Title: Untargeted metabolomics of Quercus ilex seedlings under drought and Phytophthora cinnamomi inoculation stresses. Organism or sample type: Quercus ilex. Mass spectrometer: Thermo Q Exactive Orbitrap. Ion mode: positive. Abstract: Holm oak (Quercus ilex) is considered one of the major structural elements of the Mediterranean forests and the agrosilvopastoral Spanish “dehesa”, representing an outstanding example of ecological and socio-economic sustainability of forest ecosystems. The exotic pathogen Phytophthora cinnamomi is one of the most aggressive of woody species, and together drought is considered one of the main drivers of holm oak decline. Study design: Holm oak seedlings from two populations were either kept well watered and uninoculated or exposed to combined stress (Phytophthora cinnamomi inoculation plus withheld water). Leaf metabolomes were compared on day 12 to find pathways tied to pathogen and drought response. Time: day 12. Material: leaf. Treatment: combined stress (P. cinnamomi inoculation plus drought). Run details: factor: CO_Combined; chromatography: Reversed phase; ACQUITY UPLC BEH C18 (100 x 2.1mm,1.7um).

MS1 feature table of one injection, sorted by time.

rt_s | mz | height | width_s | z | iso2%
228 | 304.139 | 9.7e6 | 3 | 1 | 2
228 | 326.121 | 5.2e6 | 3 | 1 | -
228 | 137.059 | 4.7e6 | 3 | 1 | -
228 | 601.131 | 2.0e6 | 3 | 1 | -
228 | 303.122 | 1.5e6 | 3 | 1 | -
228 | 262.201 | 1.3e6 | 3 | 1 | -
228 | 349.196 | 1.2e6 | 3 | 1 | -
228 | 593.128 | 1.5e6 | 5 | 1 | -
228 | 123.044 | 2.6e6 | 4 | 1 | -
229 | 485.128 | 4.1e6 | 3 | 1 | 5
229 | 502.155 | 3.5e6 | 3 | 1 | 4
229 | 421.112 | 2.4e6 | 3 | 1 | -
229 | 391.157 | 5.6e6 | 3 | 1 | 3
229 | 479.173 | 4.2e6 | 3 | 1 | 5
229 | 315.071 | 2.6e6 | 3 | - | -
229 | 153.018 | 1.4e6 | 4 | - | -
229 | 345.115 | 2.7e6 | 3 | 1 | -
229 | 217.097 | 1.5e6 | 3 | 1 | -
230 | 116.986 | 9.1e6 | 3 | - | -
230 | 165.054 | 2.7e6 | 3 | 1 | -
230 | 349.089 | 2.0e6 | 3 | 1 | -
230 | 147.044 | 1.6e6 | 4 | - | -
230 | 134.996 | 3.3e6 | 2 | - | -
230 | 179.034 | 1.4e6 | 4 | - | -
230 | 443.152 | 1.3e6 | 3 | 1 | -
231 | 205.122 | 8.6e6 | 3 | 1 | -
231 | 223.132 | 3.9e6 | 3 | 1 | -
231 | 263.125 | 1.8e6 | 3 | 1 | -
231 | 355.102 | 1.9e6 | 3 | 1 | -
231 | 243.120 | 1.9e6 | 2 | 1 | -
231 | 229.141 | 1.5e6 | 3 | - | -
231 | 361.146 | 1.3e6 | 3 | 1 | -
232 | 441.100 | 4.2e6 | 3 | 1 | -
232 | 436.144 | 2.9e6 | 3 | 1 | -
232 | 265.091 | 2.1e6 | 3 | 1 | -
232 | 199.057 | 5.1e6 | 3 | 1 | -
232 | 167.070 | 4.2e6 | 3 | 1 | -
232 | 229.107 | 3.2e6 | 3 | 1 | -
232 | 251.089 | 3.2e6 | 3 | 1 | -
232 | 211.096 | 2.7e6 | 3 | 1 | -
233 | 427.120 | 5.8e6 | 3 | 1 | -
233 | 309.058 | 2.6e6 | 3 | 1 | -
233 | 155.034 | 1.6e6 | 4 | - | -
233 | 271.117 | 1.4e6 | 3 | 1 | -
233 | 438.102 | 3.3e6 | 3 | 1 | -
233 | 261.087 | 1.7e6 | 3 | 1 | -
233 | 577.133 | 1.8e6 | 4 | - | -
234 | 317.101 | 3.9e6 | 4 | 1 | -
234 | 267.156 | 1.6e6 | 3 | 1 | -
234 | 406.110 | 5.0e6 | 3 | 1 | 3
234 | 222.076 | 4.6e6 | 3 | 1 | -
234 | 493.167 | 1.8e6 | 3 | 1 | -
234 | 227.125 | 1.9e6 | 3 | 1 | -
235 | 156.102 | 1.8e6 | 3 | 1 | -
236 | 179.034 | 4.7e6 | 3 | 1 | -
236 | 435.147 | 1.5e6 | 3 | 1 | -
236 | 441.136 | 1.5e6 | 3 | 1 | -
236 | 315.071 | 7.0e6 | 4 | 1 | -
236 | 153.018 | 2.8e6 | 6 | 1 | -
236 | 260.185 | 1.6e6 | 3 | 1 | -
236 | 171.028 | 1.4e6 | 4 | - | -
236 | 288.217 | 1.3e6 | 2 | 1 | -
237 | 169.049 | 1.4e6 | 4 | - | -
237 | 385.110 | 1.4e6 | 3 | 1 | -
238 | 116.986 | 9.8e6 | 8 | - | -
238 | 467.188 | 9.8e6 | 3 | 1 | 4
238 | 462.233 | 2.7e6 | 3 | 1 | -
238 | 449.162 | 1.8e6 | 3 | 1 | -
238 | 247.132 | 1.7e6 | 3 | 1 | -
238 | 490.264 | 1.5e6 | 3 | 1 | -
238 | 427.195 | 1.3e6 | 3 | 1 | -
239 | 116.986 | 9.8e6 | 2 | - | -
239 | 477.100 | 5.1e6 | 3 | 1 | 5
239 | 131.070 | 2.8e6 | 3 | 1 | -
239 | 281.147 | 2.6e6 | 3 | 1 | -
239 | 259.165 | 2.6e6 | 3 | 1 | -
239 | 521.183 | 1.3e6 | 4 | 1 | -
239 | 153.127 | 2.6e6 | 5 | 1 | -
239 | 427.157 | 1.5e6 | 3 | 1 | -
239 | 404.133 | 1.4e6 | 3 | - | -
239 | 271.060 | 1.8e6 | 3 | 1 | -
239 | 753.141 | 1.7e6 | 3 | 1 | 12
239 | 135.117 | 1.4e6 | 5 | - | -
240 | 371.131 | 1.3e6 | 2 | - | -
240 | 438.102 | 4.9e6 | 2 | 1 | -
240 | 344.133 | 4.4e6 | 3 | 1 | -
241 | 451.122 | 1.9e6 | 4 | 1 | -
241 | 617.076 | 1.7e6 | 3 | 1 | -
241 | 347.133 | 1.4e6 | 3 | 1 | -
241 | 501.157 | 1.4e6 | 3 | 1 | -
241 | 581.165 | 8.7e6 | 3 | 1 | 7
241 | 185.081 | 5.2e6 | 3 | 1 | -
241 | 211.130 | 1.3e6 | 5 | 1 | -
241 | 216.088 | 1.2e6 | 3 | - | -
241 | 439.123 | 9.5e6 | 3 | 1 | -
241 | 421.112 | 5.6e6 | 3 | 1 | 5
241 | 461.105 | 3.0e6 | 3 | 1 | -
241 | 305.157 | 2.3e6 | 4 | 1 | -
242 | 259.117 | 3.6e6 | 2 | 1 | -
242 | 317.101 | 3.1e6 | 3 | 1 | -
242 | 349.089 | 3.0e6 | 4 | 1 | -
242 | 199.093 | 2.2e6 | 3 | 1 | -
242 | 167.070 | 2.1e6 | 2 | - | -
242 | 304.175 | 1.6e6 | 3 | 1 | -
242 | 179.070 | 1.6e6 | 5 | 1 | -
242 | 116.986 | 1.0e7 | 4 | - | -
242 | 231.112 | 7.3e6 | 3 | 1 | -
242 | 147.044 | 4.3e6 | 3 | 1 | -
242 | 309.096 | 2.2e6 | 2 | 1 | -
242 | 165.054 | 1.3e6 | 5 | - | -
243 | 479.173 | 5.5e6 | 3 | 1 | 5
243 | 261.087 | 2.5e6 | 3 | 1 | -
243 | 188.070 | 1.3e6 | 3 | - | -
244 | 156.102 | 9.4e6 | 3 | 1 | -
244 | 351.154 | 4.1e6 | 2 | 1 | -
244 | 193.086 | 4.6e6 | 3 | 1 | -
244 | 395.131 | 4.0e6 | 2 | 1 | -
244 | 204.159 | 3.7e6 | 2 | 1 | -
244 | 209.114 | 3.2e6 | 2 | 1 | -
244 | 649.211 | 2.9e6 | 3 | 1 | 8
244 | 151.111 | 2.8e6 | 3 | 1 | -
244 | 434.165 | 2.7e6 | 3 | 1 | -
244 | 232.190 | 1.6e6 | 2 | 1 | -
244 | 133.101 | 1.3e6 | 3 | - | -
244 | 390.175 | 1.3e6 | 2 | 1 | -
244 | 487.159 | 1.2e6 | 3 | 1 | -
245 | 134.996 | 3.6e6 | 17 | - | -
245 | 209.081 | 2.1e6 | 3 | 1 | -
245 | 307.092 | 1.5e6 | 3 | 1 | -
245 | 107.049 | 1.4e6 | 3 | - | -
245 | 213.112 | 1.7e6 | 3 | 1 | -
245 | 551.172 | 1.5e6 | 4 | 1 | -
245 | 391.157 | 1.4e6 | 3 | 1 | -
246 | 293.029 | 8.0e6 | 3 | 1 | 3
246 | 169.086 | 1.5e6 | 3 | - | -
246 | 184.096 | 2.2e6 | 2 | 1 | -
246 | 731.160 | 8.5e6 | 3 | 1 | 13
246 | 438.102 | 7.6e6 | 3 | 1 | 4
246 | 275.091 | 3.8e6 | 3 | 1 | -
246 | 225.123 | 3.4e6 | 3 | 1 | -
247 | 349.091 | 2.1e6 | 2 | 1 | -
247 | 221.117 | 1.4e6 | 3 | 1 | -
247 | 404.170 | 2.0e6 | 3 | 1 | -
247 | 384.144 | 1.4e6 | 3 | - | -
247 | 482.167 | 1.3e6 | 4 | 1 | -
247 | 355.102 | 1.8e6 | 3 | 1 | -
248 | 302.123 | 1.2e7 | 3 | 1 | 2
248 | 324.105 | 7.9e6 | 3 | 1 | -
248 | 140.070 | 1.9e6 | 3 | 1 | -
248 | 449.162 | 1.4e6 | 3 | 1 | -
248 | 185.078 | 1.1e7 | 3 | 1 | -
248 | 319.150 | 2.9e6 | 3 | 1 | -
248 | 182.081 | 2.5e6 | 3 | 1 | -
248 | 649.212 | 2.0e6 | 3 | 1 | 10
248 | 479.173 | 1.7e6 | 3 | 1 | -
248 | 347.181 | 1.6e6 | 3 | 1 | -
248 | 501.157 | 1.3e6 | 3 | 1 | -
249 | 426.233 | 2.4e6 | 3 | 1 | -
249 | 249.133 | 1.4e6 | 3 | 1 | -
249 | 127.075 | 1.4e6 | 4 | - | -
249 | 183.101 | 1.3e6 | 5 | - | -
249 | 219.062 | 3.7e6 | 2 | 1 | -
249 | 481.167 | 3.7e6 | 2 | - | -
249 | 476.212 | 2.2e6 | 2 | 1 | -
249 | 156.102 | 2.1e6 | 3 | 1 | -
249 | 197.081 | 1.1e7 | 2 | 1 | -
250 | 360.164 | 1.4e6 | 2 | 1 | -
250 | 325.125 | 2.4e6 | 2 | 1 | -
250 | 340.196 | 6.8e6 | 3 | 1 | -
250 | 295.138 | 2.2e6 | 3 | 1 | -
250 | 227.127 | 1.6e6 | 3 | - | -
251 | 179.070 | 2.6e6 | 4 | 1 | -
251 | 147.044 | 6.7e6 | 3 | 1 | -
251 | 107.049 | 6.3e6 | 1 | - | -
251 | 243.122 | 3.2e6 | 3 | 1 | -
251 | 419.115 | 5.8e6 | 2 | 1 | -
251 | 265.104 | 4.9e6 | 3 | 1 | -
251 | 495.146 | 3.3e6 | 3 | 1 | -
251 | 309.096 | 2.0e6 | 3 | 1 | -
252 | 483.146 | 4.1e6 | 3 | 1 | -
252 | 321.096 | 1.2e6 | 3 | 1 | -
252 | 107.049 | 1.0e7 | 2 | 1 | -
252 | 385.280 | 5.7e6 | 2 | 1 | -
252 | 365.099 | 4.0e6 | 3 | 1 | -
252 | 271.060 | 2.6e6 | 3 | 1 | -
252 | 165.091 | 1.6e6 | 3 | - | -
253 | 601.131 | 6.3e6 | 3 | 1 | 7
253 | 339.275 | 2.0e6 | 2 | 1 | -
253 | 577.133 | 1.8e6 | 5 | 1 | -
253 | 372.143 | 8.3e6 | 4 | 1 | 3
253 | 405.136 | 5.8e6 | 3 | 1 | -
253 | 403.102 | 1.0e7 | 3 | 1 | 4
254 | 367.102 | 1.6e6 | 2 | 1 | -
255 | 116.986 | 1.2e7 | 12 | - | -
255 | 363.143 | 9.9e6 | 2 | 1 | -
255 | 163.075 | 8.3e6 | 2 | 1 | -
255 | 225.075 | 6.1e6 | 2 | 1 | -
255 | 131.049 | 4.6e6 | 3 | 1 | -
255 | 207.065 | 4.0e6 | 2 | 1 | -
255 | 487.201 | 3.7e6 | 2 | 1 | -
255 | 438.139 | 2.1e6 | 2 | 1 | -
255 | 560.233 | 2.1e6 | 2 | 1 | -
255 | 504.228 | 1.6e6 | 2 | 1 | -
255 | 381.154 | 1.3e6 | 2 | 1 | -
255 | 193.086 | 3.3e6 | 2 | 1 | -
255 | 237.073 | 3.0e6 | 3 | 1 | -
255 | 595.199 | 2.9e6 | 2 | 1 | 7
255 | 393.153 | 2.3e6 | 3 | 1 | -
255 | 151.075 | 1.3e6 | 3 | - | -
255 | 116.986 | 1.2e7 | 2 | - | -
256 | 449.162 | 3.0e6 | 2 | 1 | -
256 | 273.075 | 1.3e6 | 5 | 1 | -
256 | 386.159 | 7.5e6 | 3 | - | -
256 | 358.149 | 3.8e6 | 2 | 1 | -
256 | 387.128 | 1.0e7 | 3 | 1 | 3
256 | 409.110 | 6.4e6 | 4 | 1 | -
256 | 404.154 | 5.0e6 | 3 | 1 | -
256 | 286.128 | 1.4e6 | 2 | - | -
257 | 139.039 | 6.1e6 | 4 | 1 | -
257 | 313.068 | 5.7e6 | 3 | 1 | -
257 | 425.141 | 5.7e6 | 3 | 1 | 4
257 | 420.186 | 2.7e6 | 3 | 1 | -
257 | 432.186 | 2.6e6 | 3 | 1 | -
257 | 379.138 | 1.9e6 | 3 | 1 | -
257 | 312.165 | 7.5e6 | 3 | 1 | 13
257 | 171.099 | 2.8e6 | 3 | 1 | -
257 | 275.091 | 1.4e6 | 3 | 1 | -
257 | 340.196 | 2.8e6 | 3 | 1 | -
257 | 411.126 | 2.0e6 | 3 | 1 | -
257 | 378.118 | 1.2e6 | 2 | 1 | -
258 | 481.167 | 3.4e6 | 3 | 1 | -
258 | 387.162 | 3.4e6 | 3 | 1 | -
258 | 391.157 | 1.7e6 | 3 | 1 | -
258 | 476.212 | 1.7e6 | 3 | 1 | -
258 | 453.136 | 9.4e6 | 3 | 1 | -
258 | 181.086 | 2.3e6 | 5 | - | -
258 | 309.096 | 2.1e6 | 4 | 1 | -
258 | 305.101 | 1.8e6 | 2 | 1 | -
258 | 185.117 | 1.6e6 | 3 | - | -
258 | 439.123 | 8.6e6 | 3 | 1 | -
258 | 199.060 | 3.4e6 | 3 | 1 | -
258 | 461.104 | 1.8e6 | 2 | 1 | -
259 | 209.153 | 2.6e6 | 5 | 1 | -
259 | 370.170 | 1.2e7 | 3 | 1 | 3
259 | 145.086 | 2.7e6 | 3 | 1 | -
259 | 349.149 | 2.2e6 | 3 | 1 | -
259 | 366.236 | 1.4e6 | 3 | 1 | -
259 | 565.188 | 6.4e6 | 2 | 1 | 7
259 | 363.143 | 5.0e6 | 2 | 1 | -
259 | 147.044 | 4.8e6 | 8 | 1 | -
259 | 134.996 | 3.8e6 | 8 | - | -
259 | 335.133 | 3.6e6 | 4 | 1 | -
259 | 131.049 | 2.4e6 | 3 | 1 | -
260 | 165.054 | 1.8e6 | 4 | - | -
260 | 219.101 | 1.7e6 | 2 | 1 | -
260 | 327.107 | 1.4e6 | 3 | - | -
260 | 225.148 | 1.6e6 | 5 | 1 | -
260 | 271.060 | 3.5e6 | 3 | 1 | -
260 | 769.087 | 2.4e6 | 3 | 1 | 10
260 | 211.096 | 2.2e6 | 5 | 1 | -
260 | 451.123 | 1.6e6 | 3 | 1 | -
260 | 499.201 | 1.3e6 | 3 | 1 | -
261 | 521.183 | 7.9e6 | 3 | 1 | -
261 | 199.096 | 4.4e6 | 3 | 1 | -
261 | 473.105 | 2.9e6 | 3 | 1 | -
261 | 179.070 | 2.8e6 | 5 | 1 | -
261 | 471.019 | 2.8e6 | 3 | 1 | -
261 | 221.078 | 2.3e6 | 2 | 1 | 45
261 | 197.081 | 2.2e6 | 3 | 1 | -
261 | 395.094 | 2.0e6 | 2 | 1 | -
261 | 389.177 | 1.4e6 | 6 | 1 | -
261 | 105.033 | 1.4e6 | 3 | - | -
261 | 209.114 | 3.2e6 | 3 | 1 | -
261 | 339.166 | 2.2e6 | 2 | 1 | -
261 | 405.136 | 2.0e6 | 3 | 1 | -
261 | 151.111 | 1.5e6 | 5 | - | -
261 | 398.201 | 9.5e6 | 4 | 1 | 3
261 | 222.076 | 8.8e6 | 3 | 1 | -
261 | 406.110 | 6.3e6 | 3 | 1 | 3
261 | 426.233 | 1.5e6 | 3 | 1 | -
261 | 499.178 | 1.4e6 | 3 | 1 | -
262 | 457.191 | 4.2e6 | 3 | 1 | -
262 | 474.217 | 4.0e6 | 3 | 1 | -
262 | 219.122 | 2.6e6 | 3 | 1 | -
262 | 439.180 | 1.7e6 | 2 | 1 | -
262 | 1019.222 | 1.4e6 | 3 | 1 | 22
262 | 511.178 | 7.5e6 | 3 | 1 | 5
262 | 506.222 | 2.4e6 | 2 | 1 | -
263 | 193.122 | 5.4e6 | 3 | 1 | -
263 | 223.132 | 4.3e6 | 3 | 1 | -
263 | 205.122 | 3.9e6 | 3 | 1 | -
263 | 342.175 | 3.8e6 | 3 | 1 | -
263 | 263.125 | 1.7e6 | 3 | - | -
263 | 344.227 | 1.5e6 | 3 | 1 | -
263 | 444.207 | 1.4e6 | 3 | 1 | -
263 | 187.132 | 1.2e6 | 3 | - | -
263 | 339.107 | 4.2e6 | 3 | 1 | -
263 | 349.183 | 2.6e6 | 4 | 1 | -
263 | 361.089 | 2.1e6 | 3 | 1 | -
263 | 127.075 | 2.0e6 | 3 | - | -
263 | 171.099 | 1.4e6 | 2 | - | -
263 | 153.127 | 1.4e6 | 3 | - | -
263 | 185.081 | 1.3e6 | 3 | - | -
263 | 347.131 | 1.2e7 | 2 | 1 | 2
263 | 123.044 | 1.1e7 | 3 | 1 | -
263 | 163.075 | 5.3e6 | 3 | 1 | -
263 | 203.067 | 5.2e6 | 3 | 1 | -
263 | 227.125 | 2.4e6 | 2 | 1 | -
263 | 201.052 | 2.2e6 | 3 | 1 | -
263 | 198.112 | 1.7e6 | 3 | - | -
263 | 363.106 | 1.6e6 | 3 | 1 | -
264 | 153.054 | 6.1e6 | 3 | 1 | -
264 | 275.091 | 5.7e6 | 3 | 1 | -
264 | 371.167 | 1.6e6 | 3 | 1 | -
264 | 493.160 | 2.7e6 | 3 | 1 | -
264 | 165.091 | 1.8e6 | 5 | 1 | -
264 | 437.143 | 1.8e6 | 3 | 1 | -
264 | 331.102 | 1.4e6 | 3 | 1 | -
264 | 257.138 | 5.4e6 | 3 | 1 | -
264 | 507.168 | 2.0e6 | 3 | 1 | -
264 | 436.217 | 1.4e6 | 3 | 1 | -
264 | 231.112 | 1.3e6 | 3 | - | -
265 | 470.369 | 2.5e6 | 2 | 1 | -
265 | 387.162 | 1.5e6 | 3 | 1 | -
265 | 499.201 | 1.5e6 | 2 | 1 | -
265 | 867.211 | 1.3e6 | 13 | 1 | -
265 | 223.094 | 6.6e6 | 3 | 1 | -
265 | 249.073 | 5.7e6 | 2 | 1 | -
265 | 169.086 | 5.3e6 | 2 | 1 | -
265 | 201.112 | 3.3e6 | 2 | 1 | -
266 | 322.173 | 2.1e6 | 3 | 1 | -
266 | 375.162 | 1.5e6 | 3 | 1 | -
266 | 309.142 | 1.8e6 | 3 | 1 | -
267 | 233.078 | 3.8e6 | 3 | 1 | -
267 | 107.049 | 2.7e6 | 3 | 1 | -
267 | 211.096 | 2.5e6 | 5 | 1 | -
267 | 133.065 | 2.4e6 | 3 | 1 | -
267 | 403.157 | 5.9e6 | 2 | 1 | -
267 | 175.075 | 4.0e6 | 3 | 1 | -
267 | 329.120 | 3.8e6 | 3 | 1 | -
267 | 398.201 | 3.4e6 | 3 | 1 | -
267 | 289.128 | 2.4e6 | 3 | 1 | -
267 | 307.138 | 2.2e6 | 3 | 1 | -
267 | 323.110 | 1.5e6 | 2 | 1 | -
267 | 225.109 | 4.2e6 | 2 | 1 | -
267 | 171.101 | 3.8e6 | 2 | 1 | -
267 | 258.133 | 3.5e6 | 3 | 1 | -
267 | 263.089 | 2.2e6 | 2 | 1 | -
267 | 205.086 | 1.4e6 | 3 | 1 | -
268 | 438.102 | 8.1e6 | 2 | 1 | 4
268 | 147.044 | 7.9e6 | 3 | 1 | -
268 | 355.102 | 4.4e6 | 3 | 1 | -
268 | 339.107 | 4.3e6 | 3 | 1 | -
268 | 419.152 | 3.7e6 | 3 | 1 | -
268 | 361.089 | 1.4e6 | 3 | 1 | -
268 | 408.128 | 4.5e6 | 2 | 1 | -
268 | 605.219 | 3.1e6 | 3 | 1 | -
268 | 511.178 | 2.1e6 | 4 | 1 | -
268 | 249.112 | 1.1e7 | 2 | 1 | -
268 | 137.059 | 9.5e6 | 4 | 1 | -
268 | 402.211 | 4.1e6 | 3 | 1 | -
268 | 425.141 | 2.4e6 | 3 | 1 | -
268 | 600.264 | 2.2e6 | 2 | 1 | -
268 | 293.147 | 2.1e6 | 5 | 1 | -
268 | 420.186 | 1.9e6 | 3 | 1 | -
268 | 177.091 | 1.7e6 | 3 | - | -
268 | 267.122 | 1.6e6 | 3 | 1 | -
268 | 155.106 | 1.5e6 | 3 | - | -
269 | 271.165 | 1.5e6 | 5 | 1 | -
269 | 295.078 | 1.3e6 | 2 | - | -
269 | 169.049 | 4.1e6 | 3 | 1 | -
269 | 227.125 | 2.3e6 | 3 | 1 | -
269 | 193.086 | 5.7e6 | 5 | 1 | -
269 | 411.125 | 2.4e6 | 3 | 1 | -
269 | 432.165 | 1.6e6 | 2 | 1 | -
269 | 522.196 | 1.6e6 | 5 | 1 | -
269 | 547.141 | 1.5e6 | 3 | 1 | -
270 | 515.186 | 2.6e6 | 3 | 1 | -
270 | 121.065 | 1.5e6 | 4 | - | -
270 | 467.152 | 4.0e6 | 3 | 1 | -
270 | 367.078 | 1.8e6 | 3 | 1 | -
270 | 211.130 | 1.8e6 | 2 | - | -
270 | 427.193 | 1.4e6 | 3 | 1 | -
270 | 409.111 | 1.8e6 | 3 | 1 | -
270 | 432.092 | 1.5e6 | 3 | 1 | -
271 | 405.136 | 1.3e6 | 3 | 1 | -
271 | 384.128 | 1.3e6 | 3 | - | -
271 | 134.996 | 4.0e6 | 11 | - | -
271 | 371.166 | 3.5e6 | 3 | 1 | -
271 | 129.054 | 3.4e6 | 7 | - | -
271 | 219.101 | 2.3e6 | 3 | 1 | -
271 | 325.139 | 1.8e6 | 3 | 1 | -
272 | 305.065 | 1.7e6 | 3 | 1 | -
272 | 249.112 | 9.1e6 | 2 | 1 | -
272 | 370.170 | 6.1e6 | 3 | - | -
272 | 565.188 | 3.8e6 | 2 | 1 | 6
272 | 398.201 | 3.6e6 | 3 | 1 | -
272 | 605.219 | 2.3e6 | 2 | 1 | -
272 | 349.149 | 2.3e6 | 3 | 1 | -
272 | 600.264 | 1.6e6 | 2 | 1 | -
